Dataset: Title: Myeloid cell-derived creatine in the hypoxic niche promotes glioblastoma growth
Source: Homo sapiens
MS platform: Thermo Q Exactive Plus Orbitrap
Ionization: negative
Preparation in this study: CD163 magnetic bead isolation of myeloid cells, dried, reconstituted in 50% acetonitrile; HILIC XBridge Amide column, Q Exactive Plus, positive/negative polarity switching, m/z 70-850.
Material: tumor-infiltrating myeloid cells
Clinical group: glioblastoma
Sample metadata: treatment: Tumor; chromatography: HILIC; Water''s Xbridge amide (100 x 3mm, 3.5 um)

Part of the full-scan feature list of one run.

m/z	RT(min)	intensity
194.9557	5.76	3.0e4
103.0036	5.76	2.2e4
200.0233	5.76	1.7e4
118.9997	5.79	9.8e4
192.9674	5.79	1.9e4
116.0254	5.82	8.4e4
118.8977	5.82	6.7e4
174.0039	5.82	3.2e4
151.0149	5.82	2.9e4
60.0198	5.86	5.9e4
133.9918	5.86	2.1e4
170.8335	5.86	1.8e4
120.0126	5.86	1.7e4
68.0142	5.89	8.8e4
144.0304	5.89	2.1e4
133.0507	5.92	6.4e4
178.9782	5.92	2.5e4
232.9249	5.95	3.0e4
159.1027	5.98	5.8e4
254.0155	5.98	5.7e4
219.0073	5.98	2.8e4
157.0438	5.98	2.6e4
141.0620	5.98	2.4e4
142.9987	6.01	1.3e5
226.0125	6.01	7.7e4
99.0086	6.01	5.6e4
276.0364	6.01	4.7e4
112.9878	6.01	2.7e4
156.9979	6.05	1.4e5
248.9734	6.05	4.5e4
159.0663	6.05	4.2e4
236.0048	6.05	2.4e4
120.0203	6.05	2.0e4
61.0052	6.05	1.3e4
141.0110	6.08	5.7e4
191.0199	6.08	4.3e4
407.2810	6.08	3.4e4
199.1339	6.08	1.9e4
111.0087	6.11	4.1e4
151.0612	6.15	1.3e5
118.9887	6.15	4.3e4
227.2016	6.15	3.0e4
186.0352	6.15	2.6e4
253.2176	6.15	2.6e4
93.3479	6.15	1.8e4
147.0663	6.18	6.1e4
184.0382	6.18	5.8e4
214.9495	6.18	3.0e4
180.0378	6.21	4.1e4
121.9440	6.21	3.3e4
138.9876	6.21	2.2e4
60.0295	6.21	2.2e4
202.0260	6.25	9.0e4
94.9806	6.25	8.1e4
119.0420	6.25	6.8e4
159.9924	6.25	4.4e4
181.0351	6.25	2.5e4
269.2489	6.25	2.0e4
125.0435	6.25	2.0e4
181.0719	6.28	3.7e4
171.0664	6.28	2.7e4
65.0145	6.31	1.1e5
230.9234	6.31	3.0e4
144.0455	6.31	2.8e4
156.9382	6.31	2.7e4
120.0566	6.31	2.5e4
131.0907	6.34	1.2e5
119.1722	6.34	1.1e5
143.0212	6.34	7.8e4
232.9791	6.34	7.8e4
141.0113	6.34	5.5e4
156.9840	6.34	5.4e4
412.9580	6.34	2.9e4
202.9875	6.34	2.8e4
140.0354	6.34	2.1e4
172.9580	6.37	1.3e5
135.0507	6.37	5.2e4
220.9960	6.37	4.9e4
127.0513	6.37	4.7e4
180.0416	6.37	4.6e4
136.8630	6.37	4.5e4
166.0228	6.37	4.5e4
119.0815	6.37	4.1e4
146.0248	6.37	3.0e4
196.9943	6.37	2.7e4
134.8651	6.41	8.2e4
119.0012	6.41	7.4e4
118.8992	6.41	6.0e4
312.9270	6.41	2.8e4
157.0507	6.41	2.7e4
157.0441	6.41	2.4e4
203.0296	6.41	2.3e4
196.9844	6.41	2.3e4
119.0204	6.44	4.5e4
165.0669	6.44	2.7e4
138.0562	6.44	2.5e4
120.0125	6.44	2.2e4
223.0201	6.47	1.6e5
180.0878	6.47	7.9e4
141.0115	6.47	6.4e4
60.0199	6.47	5.4e4
269.2123	6.47	3.8e4
320.9974	6.47	2.9e4
257.1145	6.47	2.0e4
203.0232	6.50	1.1e5
314.9802	6.50	1.0e5
174.9926	6.50	6.7e4
141.0226	6.50	6.6e4
336.9714	6.50	5.1e4
111.9472	6.50	3.4e4
103.0035	6.50	3.3e4
140.9718	6.50	3.0e4
101.8189	6.50	1.7e4
61.0050	6.50	1.4e4
299.0060	6.53	6.3e4
99.0062	6.53	5.9e4
141.0620	6.53	2.4e4
132.8679	6.57	1.1e5
286.9120	6.57	1.0e5
91.0506	6.57	5.8e4
185.0820	6.57	5.8e4
119.0806	6.57	4.1e4
197.0933	6.57	1.9e4
166.8607	6.60	1.1e5
132.9002	6.60	1.1e5
118.8975	6.60	9.7e4
119.0707	6.60	8.6e4
61.0207	6.60	5.7e4
198.9756	6.60	3.5e4
99.0086	6.60	2.9e4
119.0219	6.60	2.6e4
244.7877	6.60	2.5e4
166.9839	6.60	2.3e4
152.9366	6.63	1.1e5
184.8317	6.63	1.1e5
119.1719	6.63	9.5e4
168.8578	6.63	9.2e4
209.9342	6.63	8.7e4
194.9059	6.63	6.9e4
212.9286	6.63	1.7e4
330.9193	6.66	1.5e5
312.9085	6.66	5.3e4
156.9309	6.66	2.8e4
170.9113	6.70	1.2e5
332.9163	6.70	5.5e4
252.9416	6.73	9.2e4
276.9319	6.73	3.6e4
339.9481	6.73	1.9e4
198.9544	6.76	6.6e4
216.9055	6.76	2.4e4
114.8942	6.76	2.4e4
198.9346	6.76	2.3e4
460.9923	6.79	1.1e5
516.6582	6.79	4.2e4
836.0173	6.79	3.8e4
328.4846	6.83	1.6e5
303.9797	6.83	1.5e5
108.9198	6.83	1.3e5
327.4858	6.83	1.1e5
408.9880	6.83	1.1e5
463.9879	6.83	1.0e5
407.9894	6.83	8.9e4
436.4882	6.83	8.9e4
515.9926	6.83	8.4e4
357.9817	6.83	8.2e4
383.4851	6.83	8.1e4
384.4832	6.83	8.0e4
489.4916	6.83	7.7e4
497.6594	6.83	7.5e4
461.9911	6.83	7.5e4
490.4894	6.83	7.0e4
498.3254	6.83	6.7e4
305.9770	6.83	5.5e4
146.8757	6.83	5.5e4
695.3376	6.83	5.1e4
543.4921	6.83	4.6e4
332.4789	6.83	4.6e4
252.9733	6.83	4.5e4
488.4929	6.83	4.5e4
551.9933	6.83	3.9e4
697.3333	6.83	3.8e4
487.4939	6.83	3.8e4
445.9882	6.83	3.7e4
515.3276	6.83	3.4e4
444.6558	6.83	3.3e4
146.9670	6.83	3.1e4
304.9786	6.83	2.9e4
545.4895	6.83	2.4e4
200.9316	6.83	2.0e4
166.0091	6.86	1.4e5
128.0113	6.86	1.3e5
82.9722	6.86	1.3e5
464.9868	6.86	1.2e5
382.4864	6.86	1.1e5
127.9435	6.86	1.1e5
435.4899	6.86	1.0e5
246.9824	6.86	1.0e5
250.9763	6.86	9.9e4
91.9668	6.86	8.9e4
358.9806	6.86	8.4e4
